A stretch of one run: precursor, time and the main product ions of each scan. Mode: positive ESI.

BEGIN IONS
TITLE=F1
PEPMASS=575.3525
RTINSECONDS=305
125.095 292
126.102 188
171.102 168
227.127 571
245.138 316
369.229 460
370.223 188
387.239 999
388.241 184
397.222 176
415.234 404
539.319 200
557.332 579
558.340 268
END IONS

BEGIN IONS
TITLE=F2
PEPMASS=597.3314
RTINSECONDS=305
125.096 52
135.084 52
219.105 56
271.213 52
318.137 52
342.046 70
527.278 52
541.318 54
545.335 52
559.348 54
581.388 52
594.330 56
595.354 136
597.324 999
END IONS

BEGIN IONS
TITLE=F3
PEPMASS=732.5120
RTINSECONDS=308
282.279 119
300.289 93
316.320 111
317.322 51
318.301 999
319.304 308
END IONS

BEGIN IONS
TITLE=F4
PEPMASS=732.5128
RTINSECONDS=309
119.087 66
122.106 60
169.091 50
177.055 117
282.276 47
300.288 86
316.325 262
317.324 47
318.302 999
318.868 53
319.305 246
437.193 146
438.199 66
732.506 62
END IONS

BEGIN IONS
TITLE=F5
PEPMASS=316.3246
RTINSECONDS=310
97.989 36
105.034 101
111.115 36
137.132 47
141.095 36
149.056 88
151.144 39
195.154 36
227.138 36
248.242 36
263.122 36
279.232 64
300.285 57
316.320 999
END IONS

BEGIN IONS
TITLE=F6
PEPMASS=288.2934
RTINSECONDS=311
95.049 75
105.065 135
107.090 78
133.067 122
159.104 81
161.051 78
173.096 91
175.032 75
227.202 88
251.198 78
268.212 85
270.279 999
271.281 210
288.290 406
END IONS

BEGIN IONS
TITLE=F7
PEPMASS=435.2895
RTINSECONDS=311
119.084 197
120.090 142
121.038 67
135.091 72
147.063 103
148.070 69
281.137 86
302.099 67
337.173 75
416.219 169
417.273 302
433.202 86
433.258 69
435.286 999
END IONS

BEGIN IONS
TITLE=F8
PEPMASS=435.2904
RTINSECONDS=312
93.046 59
93.073 62
119.084 84
121.039 143
122.044 64
135.084 69
191.136 59
204.188 57
347.201 57
358.250 57
415.218 96
417.276 128
433.155 57
435.286 999
END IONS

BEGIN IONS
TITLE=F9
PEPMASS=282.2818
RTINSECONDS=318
97.101 30
123.118 30
126.093 29
135.047 31
155.107 34
165.090 29
197.189 31
216.137 33
222.063 33
243.097 31
252.267 120
253.270 109
264.266 68
282.279 999
END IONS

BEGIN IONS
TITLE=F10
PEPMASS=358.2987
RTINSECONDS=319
93.071 333
104.071 999
157.091 241
163.073 919
164.072 253
204.134 264
209.153 253
237.118 253
243.159 241
267.178 299
306.253 253
319.155 276
340.282 264
341.274 253
END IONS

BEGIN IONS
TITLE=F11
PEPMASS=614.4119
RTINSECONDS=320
137.132 77
149.059 147
282.279 999
283.282 170
300.290 557
301.294 135
308.226 86
337.101 112
338.109 102
399.125 90
455.073 83
458.196 90
611.330 102
612.295 106
END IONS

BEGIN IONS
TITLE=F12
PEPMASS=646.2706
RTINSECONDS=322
105.033 45
149.060 369
150.063 54
315.123 173
332.149 51
337.105 999
END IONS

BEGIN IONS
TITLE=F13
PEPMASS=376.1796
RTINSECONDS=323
105.032 110
149.059 999
150.063 154
201.145 46
339.247 44
374.316 46
END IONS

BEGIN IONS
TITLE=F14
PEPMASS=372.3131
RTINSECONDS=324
95.086 56
105.032 56
122.042 74
149.058 200
255.995 63
268.266 81
269.275 58
289.283 68
291.184 58
313.239 157
365.310 56
370.253 84
370.332 56
372.309 999
END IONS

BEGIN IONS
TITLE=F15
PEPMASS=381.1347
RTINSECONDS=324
108.045 56
135.086 60
147.087 56
159.113 64
165.091 92
171.119 64
177.161 92
195.043 53
249.164 53
291.193 133
306.128 71
351.900 53
357.102 53
381.129 999
END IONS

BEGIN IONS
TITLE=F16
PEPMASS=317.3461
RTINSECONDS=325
105.034 313
111.079 93
142.164 113
149.060 999
150.062 206
151.148 90
155.104 104
161.096 139
193.156 98
263.237 104
264.242 151
298.310 122
299.260 130
301.209 98
END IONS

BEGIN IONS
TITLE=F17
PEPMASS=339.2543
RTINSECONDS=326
95.084 50
110.983 53
211.104 53
235.135 50
247.124 86
252.233 53
281.215 53
293.121 57
298.115 53
301.192 50
303.172 50
337.105 999
337.233 133
339.249 656
END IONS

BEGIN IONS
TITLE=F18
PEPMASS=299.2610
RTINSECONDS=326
109.102 108
136.121 92
137.139 96
151.107 100
161.018 100
240.234 100
245.227 161
253.254 111
257.246 315
261.220 111
263.229 111
276.168 138
282.280 161
284.295 999
END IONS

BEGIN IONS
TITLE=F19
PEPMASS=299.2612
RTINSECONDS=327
137.132 95
151.065 57
151.155 53
158.055 57
165.126 55
205.181 53
219.146 80
254.286 59
257.249 154
266.280 158
275.248 80
276.158 88
276.292 55
284.294 999
END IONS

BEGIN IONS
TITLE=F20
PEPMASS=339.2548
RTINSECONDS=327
97.070 55
133.101 58
159.046 58
171.971 55
232.227 58
247.126 98
248.126 58
253.897 61
266.133 55
322.203 61
337.105 999
337.203 103
337.236 139
339.250 366
END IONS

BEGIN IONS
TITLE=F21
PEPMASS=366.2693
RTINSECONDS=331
97.066 226
149.130 217
158.081 217
159.089 330
175.145 235
196.013 217
196.093 452
197.120 255
205.159 235
229.041 235
341.126 490
342.141 264
348.254 999
359.141 330
END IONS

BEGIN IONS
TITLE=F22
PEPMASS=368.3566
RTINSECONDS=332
102.095 39
133.088 39
161.137 42
167.107 43
175.149 53
195.146 45
267.164 40
268.261 53
332.284 39
348.259 63
349.254 43
366.137 114
366.262 91
368.352 999
END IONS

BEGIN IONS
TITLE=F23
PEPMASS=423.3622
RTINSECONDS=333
95.086 64
104.071 40
155.087 61
320.294 999
321.296 225
322.305 51
421.245 43
423.357 155
END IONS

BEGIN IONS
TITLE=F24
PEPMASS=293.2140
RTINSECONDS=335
95.048 153
97.099 70
109.100 72
138.109 70
151.110 297
152.116 150
177.130 91
181.008 72
223.124 70
237.152 99
260.022 134
275.198 94
291.190 166
293.211 999
END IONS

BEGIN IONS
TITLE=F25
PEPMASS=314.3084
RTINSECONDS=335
105.034 223
125.097 90
149.060 302
176.989 102
182.107 90
257.052 106
266.286 137
276.216 98
277.217 118
281.125 90
282.226 90
295.230 200
296.292 999
297.296 255
END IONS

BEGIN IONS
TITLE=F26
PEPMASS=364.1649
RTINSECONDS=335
98.062 555
105.037 694
107.047 777
125.059 666
172.109 639
177.087 583
202.066 694
206.210 639
229.035 555
238.181 583
284.133 611
311.260 611
327.276 639
347.265 999
END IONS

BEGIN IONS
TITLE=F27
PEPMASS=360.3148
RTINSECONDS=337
104.070 590
105.035 83
106.037 66
107.055 54
122.080 191
139.113 85
148.084 54
163.076 304
169.093 52
191.107 431
243.138 123
327.254 101
342.300 123
360.311 999
END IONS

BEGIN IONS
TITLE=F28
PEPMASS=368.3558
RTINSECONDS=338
102.091 58
133.104 48
145.107 44
179.141 80
181.126 50
197.070 44
246.994 48
259.205 48
325.165 56
349.268 46
351.243 88
366.131 164
366.333 50
368.351 999
END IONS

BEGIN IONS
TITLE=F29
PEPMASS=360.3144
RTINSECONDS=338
104.071 651
105.033 81
122.081 201
147.113 69
163.073 175
164.078 97
201.125 148
243.137 152
281.157 78
301.178 111
342.301 76
343.292 90
358.224 85
360.312 999
END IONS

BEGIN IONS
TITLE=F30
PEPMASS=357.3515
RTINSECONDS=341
163.079 106
296.295 999
297.297 215
357.347 466
END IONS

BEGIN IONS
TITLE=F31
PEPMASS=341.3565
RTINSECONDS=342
105.035 45
115.024 20
116.026 20
159.117 20
163.075 65
188.087 20
245.098 20
296.294 178
297.298 68
299.305 32
305.249 20
339.251 27
339.291 20
341.353 999
END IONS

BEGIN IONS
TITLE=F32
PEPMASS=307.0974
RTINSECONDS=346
105.034 123
109.029 135
153.091 288
157.102 225
163.077 198
165.093 150
193.119 213
245.190 266
263.200 355
289.183 131
291.196 999
292.198 153
305.308 180
307.094 793
END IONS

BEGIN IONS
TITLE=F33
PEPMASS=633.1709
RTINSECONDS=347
181.091 86
223.128 116
307.093 999
308.096 359
309.204 120
349.060 953
350.061 173
365.140 103
365.226 129
435.233 90
441.277 83
443.338 83
457.281 83
615.305 86
END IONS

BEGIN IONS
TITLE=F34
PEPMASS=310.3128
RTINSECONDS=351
91.053 82
120.091 100
121.023 86
149.130 89
153.053 143
177.092 121
186.990 82
221.184 82
228.127 107
277.151 89
280.294 107
292.297 185
293.212 210
310.308 999
END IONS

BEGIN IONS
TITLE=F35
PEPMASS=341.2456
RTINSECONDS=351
96.091 369
133.101 323
138.088 953
140.095 369
159.119 323
163.073 999
177.121 323
203.011 323
230.201 430
239.100 415
249.239 446
281.271 323
296.292 553
311.274 338
END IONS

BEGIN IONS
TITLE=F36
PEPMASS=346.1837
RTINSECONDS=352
95.088 63
97.064 71
105.032 89
106.052 134
112.096 60
129.052 60
154.063 136
182.060 87
194.058 63
217.198 60
233.167 60
253.215 60
344.355 121
346.179 999
END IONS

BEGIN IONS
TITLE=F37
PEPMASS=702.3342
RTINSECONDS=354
105.033 196
163.075 463
164.078 40
343.158 202
344.154 51
360.179 59
365.136 999
END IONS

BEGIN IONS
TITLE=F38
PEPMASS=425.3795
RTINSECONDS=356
95.084 63
99.058 86
107.084 66
115.055 66
123.117 78
195.076 66
271.171 66
302.086 69
307.204 66
314.223 78
322.309 999
323.315 379
344.183 101
423.264 81
END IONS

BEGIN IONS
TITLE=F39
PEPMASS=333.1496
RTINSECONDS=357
105.034 52
137.092 42
139.120 46
149.058 205
155.070 56
187.136 52
200.008 44
201.137 52
283.225 44
291.190 62
313.333 44
314.255 54
331.222 130
333.145 999
END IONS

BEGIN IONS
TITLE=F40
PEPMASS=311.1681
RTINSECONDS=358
105.069 57
135.044 999
136.047 123
146.073 108
161.096 517
162.098 56
163.103 45
311.164 108
END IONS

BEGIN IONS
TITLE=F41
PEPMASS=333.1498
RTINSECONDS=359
108.047 58
149.057 196
241.077 60
253.209 73
254.210 85
268.294 68
282.321 82
291.192 90
295.313 87
312.325 186
313.328 285
330.335 148
331.337 186
333.146 999
END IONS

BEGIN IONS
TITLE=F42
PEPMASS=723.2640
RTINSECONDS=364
112.083 57
155.128 53
201.129 51
209.164 48
222.126 57
275.067 53
304.707 61
338.049 53
365.131 166
379.152 59
381.109 999
382.114 192
383.104 84
721.467 110
END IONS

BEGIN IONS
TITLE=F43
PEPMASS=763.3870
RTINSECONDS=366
221.056 44
365.134 241
421.233 999
422.235 163
423.234 42
END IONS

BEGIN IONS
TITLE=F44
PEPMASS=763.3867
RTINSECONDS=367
121.063 79
139.052 73
147.990 73
221.054 133
287.170 70
321.147 157
365.135 235
366.137 108
421.230 999
422.238 257
423.236 65
437.089 73
492.296 68
555.349 65
END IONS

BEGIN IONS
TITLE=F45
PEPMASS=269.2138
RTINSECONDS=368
97.065 290
109.101 230
111.116 108
113.059 568
121.100 130
123.116 101
125.059 999
149.135 125
151.148 108
207.210 140
215.174 103
223.205 460
251.202 939
252.203 130
END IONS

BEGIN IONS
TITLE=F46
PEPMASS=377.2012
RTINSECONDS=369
100.078 58
108.045 62
119.089 62
134.099 58
153.125 58
163.149 48
185.129 48
199.146 51
209.127 53
219.178 51
251.076 88
261.145 53
297.239 999
298.243 210
END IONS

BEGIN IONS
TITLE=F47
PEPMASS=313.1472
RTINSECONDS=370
91.054 381
105.033 113
109.100 103
135.042 122
149.023 999
149.059 243
161.094 127
161.135 103
167.109 95
175.145 100
183.142 92
205.086 130
273.188 108
311.164 103
END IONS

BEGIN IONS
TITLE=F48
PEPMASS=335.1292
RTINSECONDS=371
91.055 52
137.092 37
164.983 38
255.178 38
268.274 37
293.206 67
295.167 214
312.204 42
327.183 37
332.331 149
333.144 52
333.203 44
333.334 152
335.125 999
END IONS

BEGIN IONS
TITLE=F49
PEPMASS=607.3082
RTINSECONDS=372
141.092 58
152.106 65
167.107 63
204.129 61
214.133 63
327.176 68
335.125 999
335.233 68
336.127 322
337.222 58
507.333 68
604.360 117
605.371 86
605.412 77
END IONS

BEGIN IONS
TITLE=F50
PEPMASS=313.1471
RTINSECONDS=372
91.055 295
105.070 53
135.047 108
149.023 999
149.062 244
150.026 105
161.095 103
229.996 55
257.161 63
263.236 57
277.217 63
279.229 97
295.227 162
303.677 53
END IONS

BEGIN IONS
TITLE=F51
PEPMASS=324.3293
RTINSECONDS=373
105.070 89
135.117 42
151.092 58
161.134 39
223.164 54
257.150 64
273.221 45
275.151 48
285.286 101
300.197 55
303.297 44
304.186 41
322.234 44
324.325 999
END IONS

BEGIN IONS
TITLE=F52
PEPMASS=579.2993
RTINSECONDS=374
181.078 74
229.077 99
301.141 999
302.146 434
303.194 84
308.226 121
319.196 146
337.203 143
345.211 99
361.206 78
403.247 87
428.701 87
565.364 99
577.334 394
END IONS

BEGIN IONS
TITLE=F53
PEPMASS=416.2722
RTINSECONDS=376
133.088 53
141.110 50
151.097 230
225.150 70
258.249 45
319.284 999
320.287 115
336.313 64
END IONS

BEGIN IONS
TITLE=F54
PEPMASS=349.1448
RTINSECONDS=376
92.029 77
95.084 67
106.072 85
135.044 542
136.047 152
148.077 67
161.095 230
161.131 70
162.098 90
184.111 77
227.199 160
331.260 114
337.099 65
349.140 999
END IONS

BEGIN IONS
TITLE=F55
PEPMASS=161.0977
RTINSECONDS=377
90.948 29
105.033 89
105.072 62
113.960 27
117.071 57
118.043 23
118.076 38
128.942 23
129.041 23
135.047 21
145.102 22
146.073 102
151.107 23
161.096 999
END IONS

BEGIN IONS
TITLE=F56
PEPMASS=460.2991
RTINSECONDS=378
123.079 71
133.087 68
148.077 68
156.967 65
158.921 68
188.126 97
195.121 85
363.309 999
364.311 433
380.341 91
385.294 100
404.182 80
429.306 77
444.320 68
END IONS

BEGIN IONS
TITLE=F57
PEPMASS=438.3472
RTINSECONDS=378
124.990 74
141.104 74
147.113 77
173.133 81
177.007 90
201.973 74
227.201 999
228.202 129
229.197 71
239.124 81
307.225 71
368.203 71
421.315 119
421.738 84
END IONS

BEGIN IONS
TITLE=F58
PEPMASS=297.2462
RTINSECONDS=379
123.117 440
127.112 220
151.148 247
155.144 241
163.150 226
169.123 856
193.160 318
197.152 380
223.167 217
243.212 250
257.247 577
277.217 425
279.231 999
280.232 339
END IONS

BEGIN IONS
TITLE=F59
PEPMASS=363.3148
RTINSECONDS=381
106.039 328
107.064 298
109.102 283
117.067 298
163.075 328
164.077 999
177.113 298
179.071 343
231.216 298
233.082 328
245.191 328
267.237 373
276.193 298
345.274 313
END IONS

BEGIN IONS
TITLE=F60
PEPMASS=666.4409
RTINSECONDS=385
98.982 121
124.999 192
163.111 121
167.027 77
177.114 80
184.073 752
185.078 192
337.108 77
353.167 103
365.138 144
663.414 130
663.475 115
664.398 77
666.434 999
END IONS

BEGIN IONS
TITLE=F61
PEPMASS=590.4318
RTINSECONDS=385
114.096 87
175.095 144
291.235 94
319.224 110
373.176 94
447.261 97
448.258 100
506.307 90
553.333 94
573.401 220
574.398 134
575.417 97
588.371 174
590.426 999
END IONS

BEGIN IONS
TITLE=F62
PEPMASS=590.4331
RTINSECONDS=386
147.081 406
149.135 271
211.133 281
255.146 271
263.244 302
281.251 302
294.180 271
353.189 396
436.255 281
495.411 291
560.340 271
573.395 999
574.413 864
588.378 656
END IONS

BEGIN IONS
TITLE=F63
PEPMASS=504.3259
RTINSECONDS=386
107.086 94
133.088 160
177.115 120
209.111 97
239.148 107
319.288 115
359.206 327
407.337 999
408.340 361
409.346 123
424.360 497
485.349 526
486.345 167
502.378 139
END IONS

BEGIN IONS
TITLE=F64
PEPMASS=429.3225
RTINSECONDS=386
107.086 73
121.100 64
129.025 67
177.112 64
187.145 62
207.133 64
242.165 62
259.167 62
324.320 123
325.333 90
355.219 64
371.222 73
391.282 67
429.318 999
END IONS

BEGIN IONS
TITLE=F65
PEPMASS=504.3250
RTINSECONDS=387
133.085 104
221.137 98
291.230 88
359.208 144
407.336 999
408.340 249
409.340 66
410.350 61
424.361 175
425.368 102
485.346 245
486.349 143
487.352 83
502.369 128
END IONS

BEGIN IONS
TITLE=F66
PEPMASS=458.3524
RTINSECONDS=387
93.069 124
105.070 120
121.068 116
133.087 160
147.117 128
165.092 168
227.129 132
271.152 160
315.179 999
441.316 643
442.327 220
455.324 132
456.328 136
458.350 196
END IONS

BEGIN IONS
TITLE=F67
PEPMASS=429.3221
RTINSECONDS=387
107.084 91
149.097 91
185.035 102
204.146 91
261.120 110
273.254 87
285.183 83
297.186 174
324.320 129
325.339 106
377.274 129
385.310 87
414.321 98
429.318 999
END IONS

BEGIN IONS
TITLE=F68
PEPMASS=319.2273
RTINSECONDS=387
97.101 51
105.065 45
107.082 43
125.092 47
149.063 39
168.136 41
197.131 45
205.201 41
247.244 58
261.188 53
265.258 58
281.115 60
317.173 41
319.224 999
END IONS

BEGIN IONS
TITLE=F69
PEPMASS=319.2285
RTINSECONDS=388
151.148 372
162.137 451
189.168 451
211.204 999
217.196 392
233.079 411
246.226 411
261.188 392
275.201 744
281.125 490
284.035 392
286.246 411
289.236 490
301.243 392
END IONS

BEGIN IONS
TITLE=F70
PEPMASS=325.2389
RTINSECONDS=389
125.134 35
195.140 36
219.031 72
219.119 35
241.152 36
268.261 35
285.280 65
303.199 36
306.257 35
309.841 36
310.312 56
323.221 54
323.725 36
325.235 999
END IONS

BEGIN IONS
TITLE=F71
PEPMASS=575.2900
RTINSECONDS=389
142.938 58
149.015 21
163.075 23
195.060 26
239.088 45
325.236 35
363.243 29
455.335 106
471.333 37
495.312 44
496.421 24
572.385 27
573.312 22
575.283 999
END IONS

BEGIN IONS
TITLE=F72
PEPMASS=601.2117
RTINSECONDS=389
95.084 36
149.059 43
163.072 44
212.203 48
233.069 51
283.271 38
295.238 46
303.256 41
319.222 61
342.110 33
473.344 178
474.343 62
555.394 32
601.205 999
END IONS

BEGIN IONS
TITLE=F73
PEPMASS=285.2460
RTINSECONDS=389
95.088 111
111.081 158
135.115 143
137.139 90
153.026 125
167.145 107
229.214 100
231.213 104
248.242 104
249.214 122
265.215 179
265.251 136
283.158 118
285.243 999
END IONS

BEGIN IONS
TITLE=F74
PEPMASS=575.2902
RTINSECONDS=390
142.937 66
193.044 28
195.058 28
196.026 22
271.165 37
325.234 35
427.309 22
455.334 96
471.322 24
494.303 25
495.326 22
497.428 24
573.401 24
575.284 999
END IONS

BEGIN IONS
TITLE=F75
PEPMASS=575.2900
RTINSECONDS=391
142.939 95
149.060 87
163.076 162
239.088 64
285.158 65
337.238 80
455.336 138
494.301 118
495.325 73
495.388 84
572.336 84
572.386 89
573.385 176
575.282 999
END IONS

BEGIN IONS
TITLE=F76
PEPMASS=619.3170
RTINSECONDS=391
142.939 46
151.032 30
195.061 31
239.086 41
243.123 48
275.198 63
309.124 39
319.224 86
499.359 146
500.363 50
515.359 37
539.422 31
617.413 34
619.309 999
END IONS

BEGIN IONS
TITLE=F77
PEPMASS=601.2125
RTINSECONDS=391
133.088 175
149.059 93
233.074 100
301.077 96
313.213 93
319.232 157
363.266 128
365.135 164
474.341 111
517.370 850
518.374 999
519.378 346
523.363 154
593.906 93
END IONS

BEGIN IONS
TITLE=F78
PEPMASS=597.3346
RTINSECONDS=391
105.034 75
141.113 50
149.061 70
163.075 56
221.114 82
253.214 58
517.372 999
518.375 312
519.379 76
END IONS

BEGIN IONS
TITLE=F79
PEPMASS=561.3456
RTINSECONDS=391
177.111 103
259.165 128
260.171 111
283.160 111
329.210 232
342.219 161
343.223 278
344.229 107
429.259 132
443.279 128
485.281 128
558.360 111
559.354 250
561.338 999
END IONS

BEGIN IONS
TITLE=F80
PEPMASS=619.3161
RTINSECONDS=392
133.089 31
142.937 43
195.059 34
239.090 29
265.106 24
309.134 26
319.225 45
320.225 22
321.236 25
499.360 78
500.363 53
515.353 34
539.352 47
619.310 999
END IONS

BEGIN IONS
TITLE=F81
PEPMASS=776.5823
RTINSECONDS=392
133.086 505
177.113 639
197.139 303
221.110 314
301.268 415
419.187 337
424.311 325
437.309 325
477.377 449
522.390 314
759.547 999
760.568 314
773.560 325
774.554 359
END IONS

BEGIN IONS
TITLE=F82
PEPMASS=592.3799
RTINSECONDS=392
160.113 69
163.073 77
165.103 59
213.223 62
232.096 59
301.184 59
388.191 62
495.387 312
496.388 119
512.413 999
513.420 206
514.410 87
517.372 273
589.370 64
END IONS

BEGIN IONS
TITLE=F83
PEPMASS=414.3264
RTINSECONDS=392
105.065 54
124.075 76
133.067 52
133.083 54
166.090 56
188.128 999
189.132 117
206.139 352
207.139 103
253.148 60
271.155 131
272.163 80
396.307 70
414.323 326
END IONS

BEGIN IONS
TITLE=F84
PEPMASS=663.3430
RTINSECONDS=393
134.094 26
142.940 34
239.087 40
287.159 62
309.127 27
543.386 221
544.386 83
561.400 46
562.402 66
583.391 24
642.491 28
660.922 33
661.443 26
663.336 999
END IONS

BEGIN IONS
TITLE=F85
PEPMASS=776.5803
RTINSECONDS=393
109.104 55
133.091 48
151.114 46
177.005 48
253.102 57
257.248 64
258.016 55
318.208 55
355.238 55
397.246 48
759.553 139
760.548 134
774.586 66
776.574 999
END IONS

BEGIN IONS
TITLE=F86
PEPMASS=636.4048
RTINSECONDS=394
105.071 99
177.113 123
221.143 95
247.206 127
283.158 99
338.108 111
435.171 99
525.540 95
539.417 353
540.414 174
556.443 999
557.445 619
561.401 317
634.373 99
END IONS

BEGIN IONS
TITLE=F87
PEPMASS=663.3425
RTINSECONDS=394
141.114 43
142.939 52
161.118 41
239.088 46
269.243 43
543.384 168
559.377 43
561.379 41
562.397 74
583.441 122
584.444 51
659.504 66
660.516 71
663.335 999
END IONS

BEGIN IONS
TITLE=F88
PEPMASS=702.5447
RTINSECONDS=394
503.308 45
587.418 150
605.423 999
606.424 449
607.431 115
621.399 49
681.476 40
685.507 110
700.443 40
702.535 599
END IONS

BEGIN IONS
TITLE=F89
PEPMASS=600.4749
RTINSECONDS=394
133.086 92
173.153 59
175.100 69
177.114 95
219.175 48
265.164 72
301.272 57
415.253 116
416.261 69
417.252 56
583.442 623
584.447 162
585.451 62
600.466 999
END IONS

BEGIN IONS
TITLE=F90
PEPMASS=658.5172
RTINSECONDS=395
133.089 154
177.112 73
222.140 78
270.186 73
278.720 92
441.277 84
543.382 81
559.392 73
561.397 567
562.400 275
577.370 73
641.481 270
642.483 197
658.512 999
END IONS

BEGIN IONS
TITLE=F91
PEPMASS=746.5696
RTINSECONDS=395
133.087 42
483.367 100
484.372 75
646.491 46
649.447 999
650.450 343
651.455 155
663.334 52
729.539 165
730.537 70
746.562 530
END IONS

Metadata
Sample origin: Homo sapiens
MS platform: maXis
Study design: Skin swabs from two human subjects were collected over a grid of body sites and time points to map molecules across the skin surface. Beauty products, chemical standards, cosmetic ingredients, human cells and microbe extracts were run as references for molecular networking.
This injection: material: skin swab
Study: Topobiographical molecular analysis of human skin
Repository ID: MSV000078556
